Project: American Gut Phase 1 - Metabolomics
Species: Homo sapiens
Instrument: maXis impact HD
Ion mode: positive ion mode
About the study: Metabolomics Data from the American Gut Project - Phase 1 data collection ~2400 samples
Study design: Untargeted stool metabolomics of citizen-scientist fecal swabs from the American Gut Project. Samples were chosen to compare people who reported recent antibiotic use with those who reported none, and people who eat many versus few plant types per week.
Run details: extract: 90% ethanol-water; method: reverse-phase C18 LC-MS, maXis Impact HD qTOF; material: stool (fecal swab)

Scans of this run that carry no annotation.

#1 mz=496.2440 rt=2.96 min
{496.244, 100%}, {437.236, 37%}, {438.240, 7%}

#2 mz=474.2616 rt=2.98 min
{459.279, 100%}, {133.085, 61%}, {89.058, 60%}, {177.111, 34%}, {103.037, 29%}, {460.284, 15%}, {221.137, 13%}, {87.042, 10%}, {265.161, 8%}, {175.096, 7%}, {235.117, 7%}, {147.063, 5%}, {191.089, 5%}, {474.265, 5%}, {279.138, 4%}

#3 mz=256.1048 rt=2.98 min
{256.105, 100%}, {196.086, 23%}, {161.063, 18%}, {227.105, 18%}, {204.077, 18%}, {146.037, 12%}, {173.072, 10%}, {243.971, 10%}, {132.960, 9%}, {183.084, 9%}, {189.070, 9%}, {123.063, 9%}, {174.071, 8%}, {145.010, 8%}, {177.091, 8%}, {237.134, 8%}, {205.090, 7%}, {203.071, 7%}, {89.059, 6%}, {234.092, 6%}, {152.059, 6%}, {160.045, 6%}, {161.008, 6%}, {209.061, 6%}, {204.842, 6%}, {251.083, 5%}, {253.064, 5%}, {204.893, 4%}

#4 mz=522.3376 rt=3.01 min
{503.306, 100%}, {520.333, 90%}, {133.084, 48%}, {89.059, 39%}, {504.309, 24%}, {177.111, 20%}, {221.137, 7%}, {505.313, 5%}, {522.337, 5%}, {265.164, 4%}

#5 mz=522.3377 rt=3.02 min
{503.306, 100%}, {520.332, 87%}, {133.084, 46%}, {89.059, 39%}, {177.111, 21%}, {504.309, 21%}, {221.136, 7%}, {522.337, 5%}, {505.311, 5%}, {265.163, 5%}

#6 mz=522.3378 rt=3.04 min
{503.306, 100%}, {520.332, 89%}, {133.084, 42%}, {89.059, 38%}, {504.308, 22%}, {177.110, 20%}, {221.136, 7%}, {505.311, 6%}, {522.337, 5%}, {265.165, 4%}

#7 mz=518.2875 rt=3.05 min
{503.306, 100%}, {133.084, 60%}, {89.058, 44%}, {177.111, 27%}, {103.038, 20%}, {504.310, 16%}, {221.136, 7%}, {265.162, 7%}, {191.088, 6%}, {235.115, 5%}, {518.287, 4%}, {459.281, 4%}

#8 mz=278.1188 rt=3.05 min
{278.119, 100%}, {205.090, 31%}, {233.071, 16%}, {161.061, 14%}, {178.997, 13%}, {146.041, 12%}, {168.052, 10%}, {183.071, 10%}, {204.071, 9%}, {218.100, 9%}, {147.039, 8%}, {160.047, 8%}, {183.024, 8%}, {201.014, 8%}, {151.065, 8%}, {155.045, 8%}, {221.065, 7%}, {103.030, 7%}, {139.052, 7%}, {163.026, 7%}, {275.052, 7%}, {207.056, 7%}, {184.079, 6%}, {159.031, 6%}, {196.078, 6%}, {214.926, 6%}, {133.016, 6%}, {249.119, 6%}, {213.916, 5%}, {225.063, 5%}, {108.030, 5%}, {200.036, 5%}, {219.083, 4%}, {205.019, 4%}

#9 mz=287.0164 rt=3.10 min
{156.010, 100%}, {92.049, 27%}, {287.017, 24%}, {108.042, 22%}, {157.013, 16%}, {285.018, 16%}, {133.085, 10%}, {158.007, 6%}, {285.151, 5%}, {144.077, 5%}, {188.098, 4%}, {109.049, 4%}

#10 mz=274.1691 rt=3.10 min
{133.085, 100%}, {89.058, 81%}, {177.110, 28%}, {80.054, 13%}, {90.061, 10%}, {146.093, 8%}, {274.172, 8%}, {221.138, 8%}, {231.051, 8%}, {239.153, 7%}, {270.031, 7%}, {142.089, 6%}, {124.083, 6%}, {111.073, 6%}, {130.074, 5%}, {272.152, 5%}, {125.090, 5%}

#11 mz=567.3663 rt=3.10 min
{564.359, 100%}, {547.332, 76%}, {565.361, 47%}, {133.084, 46%}, {89.059, 44%}, {548.335, 30%}, {177.111, 22%}, {221.137, 6%}, {549.337, 6%}

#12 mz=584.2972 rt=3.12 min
{584.297, 100%}, {525.288, 44%}, {526.289, 11%}, {527.291, 3%}

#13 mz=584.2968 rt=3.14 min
{584.296, 100%}, {525.287, 35%}, {526.289, 7%}, {275.107, 3%}

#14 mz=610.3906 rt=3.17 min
{608.385, 100%}, {591.358, 44%}, {133.084, 20%}, {89.059, 18%}, {592.361, 13%}, {177.111, 11%}, {610.390, 8%}

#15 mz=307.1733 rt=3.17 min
{89.059, 100%}, {133.085, 54%}, {166.089, 42%}, {144.075, 42%}, {177.111, 24%}, {188.103, 14%}, {305.152, 11%}, {175.091, 10%}, {221.129, 10%}, {198.134, 10%}, {219.090, 10%}, {167.092, 9%}, {107.083, 8%}, {90.062, 8%}, {222.144, 8%}, {205.083, 7%}, {110.015, 7%}, {137.068, 7%}, {147.048, 7%}, {203.077, 7%}, {193.062, 7%}, {245.041, 7%}, {303.091, 7%}, {173.080, 6%}, {247.108, 6%}, {217.114, 6%}, {266.172, 6%}, {83.048, 5%}, {263.099, 5%}, {272.958, 5%}, {165.055, 5%}, {196.175, 4%}, {245.203, 4%}

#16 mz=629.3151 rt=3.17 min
{629.314, 100%}, {627.318, 60%}, {627.234, 3%}

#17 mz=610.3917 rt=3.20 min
{608.386, 100%}, {591.360, 49%}, {89.058, 28%}, {133.084, 23%}, {592.363, 14%}, {177.111, 10%}, {610.391, 5%}

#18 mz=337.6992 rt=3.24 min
{89.059, 100%}, {188.101, 57%}, {166.089, 54%}, {133.084, 43%}, {277.098, 36%}, {315.158, 35%}, {144.074, 35%}, {329.189, 33%}, {189.044, 27%}, {293.142, 23%}, {232.128, 22%}, {218.096, 21%}, {177.109, 20%}, {196.082, 20%}, {251.081, 18%}, {315.657, 17%}, {207.050, 17%}, {210.116, 16%}, {183.076, 12%}, {221.140, 11%}, {271.127, 11%}, {233.069, 10%}, {225.063, 10%}, {329.681, 9%}, {321.121, 9%}, {145.016, 9%}, {217.104, 8%}, {262.123, 7%}, {139.050, 7%}, {163.031, 6%}, {303.106, 6%}, {134.087, 6%}, {234.073, 6%}, {249.062, 5%}

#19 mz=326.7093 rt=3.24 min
{89.059, 100%}, {133.085, 81%}, {177.109, 54%}, {144.075, 33%}, {221.136, 22%}, {166.087, 20%}, {102.066, 18%}, {80.054, 17%}, {155.098, 16%}, {124.080, 15%}, {188.104, 14%}, {182.082, 12%}, {164.069, 8%}, {265.168, 8%}, {318.203, 7%}, {134.089, 7%}, {156.101, 7%}, {318.705, 6%}, {151.095, 4%}, {199.120, 4%}

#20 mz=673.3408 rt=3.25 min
{671.345, 100%}, {673.342, 97%}

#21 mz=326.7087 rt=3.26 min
{89.058, 100%}, {133.085, 84%}, {177.112, 40%}, {221.137, 22%}, {144.078, 21%}, {166.090, 20%}, {80.053, 18%}, {182.078, 17%}, {103.037, 15%}, {102.068, 15%}, {318.193, 15%}, {243.150, 13%}, {155.097, 11%}, {210.113, 11%}, {124.078, 10%}, {164.069, 9%}, {131.069, 9%}, {318.693, 8%}, {126.091, 7%}, {136.071, 6%}, {188.101, 6%}, {175.094, 6%}, {191.090, 6%}, {111.073, 5%}, {135.091, 4%}, {151.098, 4%}, {232.131, 4%}, {261.120, 4%}

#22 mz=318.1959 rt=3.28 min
{133.084, 100%}, {89.058, 100%}, {177.110, 37%}, {155.098, 30%}, {124.078, 25%}, {80.054, 23%}, {102.066, 15%}, {90.060, 13%}, {168.105, 12%}, {221.142, 10%}, {87.042, 10%}, {164.101, 10%}, {131.076, 7%}, {110.070, 4%}, {222.146, 4%}, {175.041, 4%}, {196.880, 4%}, {299.259, 4%}

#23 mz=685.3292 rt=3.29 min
{685.325, 100%}, {682.426, 16%}, {133.082, 14%}, {627.315, 12%}, {87.042, 9%}, {134.085, 7%}, {177.111, 6%}, {683.430, 5%}, {472.280, 5%}, {503.311, 5%}, {363.157, 4%}, {207.111, 4%}, {91.063, 4%}, {596.042, 3%}, {628.339, 3%}, {479.018, 3%}, {240.156, 3%}, {362.188, 3%}, {451.132, 3%}, {130.021, 3%}, {601.813, 3%}, {639.217, 3%}, {112.073, 3%}, {163.149, 3%}, {353.209, 3%}, {369.142, 3%}, {641.233, 3%}, {233.098, 2%}, {300.076, 2%}, {441.048, 2%}, {117.066, 2%}, {665.796, 2%}, {668.282, 2%}, {677.288, 2%}, {354.179, 2%}, {583.133, 2%}

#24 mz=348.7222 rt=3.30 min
{89.058, 100%}, {133.084, 90%}, {177.111, 56%}, {221.136, 22%}, {155.097, 19%}, {144.075, 18%}, {199.125, 16%}, {166.089, 12%}, {102.068, 11%}, {124.079, 11%}, {340.210, 10%}, {188.102, 9%}, {347.167, 8%}, {80.054, 7%}, {210.117, 7%}, {265.162, 7%}, {243.150, 6%}, {134.088, 6%}, {146.091, 6%}, {340.708, 6%}, {87.043, 5%}, {90.062, 5%}, {178.115, 5%}, {107.069, 4%}

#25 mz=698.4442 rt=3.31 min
{696.438, 100%}, {679.412, 25%}, {133.084, 24%}, {89.058, 22%}, {177.111, 11%}, {680.416, 9%}, {698.445, 7%}, {87.043, 5%}

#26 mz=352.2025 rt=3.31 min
{89.058, 100%}, {144.076, 63%}, {133.085, 51%}, {166.089, 49%}, {188.103, 41%}, {177.109, 13%}, {232.130, 10%}, {210.119, 9%}, {221.138, 8%}, {175.095, 6%}, {122.063, 5%}, {179.118, 5%}, {283.172, 4%}

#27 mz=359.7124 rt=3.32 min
{89.058, 100%}, {133.085, 56%}, {188.103, 41%}, {351.202, 37%}, {166.088, 32%}, {144.074, 30%}, {210.114, 24%}, {177.110, 19%}, {233.065, 13%}, {221.133, 12%}, {337.170, 11%}, {340.712, 11%}, {315.158, 10%}, {232.136, 10%}, {134.088, 9%}, {254.143, 8%}, {277.099, 8%}, {251.075, 7%}, {321.119, 7%}, {207.052, 6%}, {351.702, 6%}, {90.065, 6%}, {189.044, 6%}, {276.153, 5%}, {217.103, 5%}, {199.123, 5%}, {240.109, 5%}, {243.152, 4%}, {337.672, 4%}

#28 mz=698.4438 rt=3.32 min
{696.438, 100%}, {679.411, 28%}, {133.085, 26%}, {89.059, 23%}, {177.111, 12%}, {698.444, 9%}, {680.414, 8%}

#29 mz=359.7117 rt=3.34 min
{89.059, 100%}, {133.084, 97%}, {188.102, 74%}, {166.090, 54%}, {177.112, 45%}, {351.202, 43%}, {144.075, 43%}, {173.076, 36%}, {210.122, 27%}, {103.038, 23%}, {151.064, 20%}, {196.081, 17%}, {207.054, 17%}, {232.126, 17%}, {233.063, 17%}, {80.054, 16%}, {254.145, 14%}, {277.090, 14%}, {329.182, 13%}, {231.055, 13%}, {321.119, 13%}, {195.117, 12%}, {358.188, 12%}, {189.042, 11%}, {155.096, 11%}, {218.076, 10%}, {240.113, 10%}, {144.052, 9%}, {221.137, 9%}

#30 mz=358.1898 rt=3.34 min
{133.084, 100%}, {89.058, 94%}, {166.089, 68%}, {351.200, 65%}, {144.078, 37%}, {103.035, 34%}, {177.110, 29%}, {221.138, 26%}, {210.112, 26%}, {240.112, 24%}, {232.131, 24%}, {199.124, 23%}, {188.100, 21%}, {337.170, 18%}, {340.203, 18%}, {348.692, 16%}, {151.067, 15%}, {189.046, 15%}, {217.102, 13%}, {261.130, 13%}, {161.131, 13%}, {191.090, 13%}, {195.096, 13%}, {160.069, 12%}, {265.164, 12%}, {134.093, 11%}, {212.132, 11%}, {216.981, 10%}, {349.196, 10%}, {119.073, 10%}, {340.712, 10%}, {333.217, 9%}, {277.105, 9%}, {303.672, 9%}, {142.093, 9%}

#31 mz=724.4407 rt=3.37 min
{89.059, 100%}, {133.084, 91%}, {724.441, 54%}, {177.109, 42%}, {221.138, 36%}, {175.094, 18%}, {397.242, 16%}, {265.159, 15%}, {131.069, 14%}, {353.214, 14%}, {219.120, 13%}, {441.265, 12%}, {309.197, 9%}, {679.415, 8%}, {547.333, 8%}, {103.038, 7%}, {117.089, 7%}, {354.223, 6%}, {207.121, 6%}, {179.126, 5%}, {591.362, 5%}, {327.201, 5%}, {87.043, 5%}, {646.989, 5%}, {707.392, 5%}, {134.090, 4%}

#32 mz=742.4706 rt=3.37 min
{740.465, 100%}, {133.084, 31%}, {89.059, 24%}, {723.437, 21%}, {177.111, 12%}, {742.470, 8%}, {724.440, 6%}, {87.043, 5%}

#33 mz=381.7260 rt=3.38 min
{89.059, 100%}, {133.085, 77%}, {373.214, 54%}, {166.089, 42%}, {188.101, 41%}, {177.110, 34%}, {144.075, 30%}, {210.114, 26%}, {254.142, 18%}, {221.138, 17%}, {232.131, 15%}, {373.716, 15%}, {362.224, 7%}, {134.087, 7%}, {199.127, 7%}, {362.725, 7%}, {276.154, 6%}, {251.079, 6%}, {217.103, 6%}, {102.065, 5%}, {374.218, 5%}, {131.070, 5%}, {207.052, 5%}, {283.173, 5%}, {122.060, 5%}, {87.043, 4%}, {239.144, 4%}, {359.683, 4%}

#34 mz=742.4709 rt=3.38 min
{740.464, 100%}, {133.084, 26%}, {89.059, 24%}, {723.440, 21%}, {742.468, 9%}, {177.109, 8%}, {724.440, 6%}

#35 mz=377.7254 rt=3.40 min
{89.058, 100%}, {177.109, 60%}, {103.039, 37%}, {133.084, 37%}, {221.138, 34%}, {155.098, 30%}, {362.223, 25%}, {147.063, 21%}, {144.077, 21%}, {243.153, 19%}, {163.099, 18%}, {87.043, 16%}, {146.092, 15%}, {166.090, 15%}, {80.053, 15%}, {327.196, 14%}, {124.081, 14%}, {188.103, 14%}, {151.062, 14%}, {168.109, 13%}, {250.141, 13%}, {195.119, 12%}, {103.077, 11%}, {175.094, 11%}, {184.110, 10%}, {173.078, 9%}, {376.181, 9%}, {147.100, 8%}, {254.141, 8%}, {375.689, 8%}, {122.069, 8%}, {168.851, 7%}, {240.094, 7%}, {369.215, 7%}, {109.057, 7%}, {210.114, 7%}

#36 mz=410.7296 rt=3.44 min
{89.058, 100%}, {133.083, 66%}, {166.089, 39%}, {217.113, 31%}, {103.037, 27%}, {239.117, 24%}, {173.078, 23%}, {210.116, 21%}, {181.062, 19%}, {402.208, 18%}, {147.063, 17%}, {254.136, 16%}, {232.129, 16%}, {177.112, 15%}, {298.171, 15%}, {144.077, 14%}, {87.044, 13%}, {188.100, 13%}, {195.095, 12%}, {105.041, 12%}, {155.095, 11%}, {379.210, 11%}, {153.086, 10%}, {221.136, 10%}, {235.111, 9%}, {175.088, 9%}, {251.079, 9%}, {287.153, 8%}, {308.084, 8%}, {121.085, 8%}, {147.037, 8%}

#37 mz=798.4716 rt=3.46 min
{798.473, 100%}, {103.038, 41%}, {133.085, 32%}, {781.454, 12%}, {127.075, 10%}, {104.042, 10%}, {149.094, 10%}, {397.281, 10%}, {745.393, 10%}, {796.455, 10%}, {163.098, 9%}, {197.127, 9%}, {302.903, 9%}, {601.681, 9%}, {529.783, 9%}, {679.427, 9%}, {738.910, 9%}, {87.043, 8%}, {221.136, 8%}, {289.110, 8%}, {462.073, 8%}, {279.143, 8%}, {606.506, 8%}, {626.094, 8%}, {731.795, 8%}, {736.632, 8%}, {149.066, 8%}, {165.111, 8%}, {240.104, 8%}, {729.183, 8%}, {480.137, 7%}, {579.212, 7%}, {231.137, 7%}, {266.076, 7%}, {359.156, 7%}, {569.310, 7%}

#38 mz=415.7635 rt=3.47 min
{89.058, 100%}, {133.084, 81%}, {177.111, 44%}, {166.089, 24%}, {144.077, 23%}, {221.137, 19%}, {188.102, 17%}, {210.116, 15%}, {124.079, 15%}, {155.098, 12%}, {87.043, 11%}, {102.067, 11%}, {199.126, 10%}, {232.127, 10%}, {406.252, 10%}, {80.054, 9%}, {413.206, 8%}, {413.712, 7%}, {254.143, 7%}, {134.087, 6%}, {90.062, 6%}, {243.154, 6%}, {309.193, 6%}, {265.165, 6%}, {178.117, 5%}, {103.037, 5%}, {406.746, 4%}

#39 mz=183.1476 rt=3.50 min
{156.136, 100%}, {183.146, 52%}, {157.139, 15%}, {141.953, 5%}, {115.056, 4%}, {131.968, 4%}, {85.061, 4%}

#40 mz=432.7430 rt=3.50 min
{133.084, 100%}, {89.058, 73%}, {103.037, 63%}, {177.113, 52%}, {424.234, 46%}, {188.103, 38%}, {221.140, 25%}, {144.075, 23%}, {173.077, 22%}, {166.091, 22%}, {178.113, 21%}, {239.118, 21%}, {232.126, 20%}, {350.189, 17%}, {254.140, 16%}, {163.096, 16%}, {87.043, 15%}, {155.099, 15%}, {217.079, 13%}, {298.188, 13%}, {261.126, 12%}, {246.108, 12%}, {394.208, 12%}, {121.091, 11%}, {122.879, 11%}, {217.105, 11%}, {330.142, 11%}, {431.190, 11%}, {210.109, 10%}, {424.736, 10%}, {389.165, 10%}, {402.213, 10%}, {276.156, 10%}, {77.057, 9%}
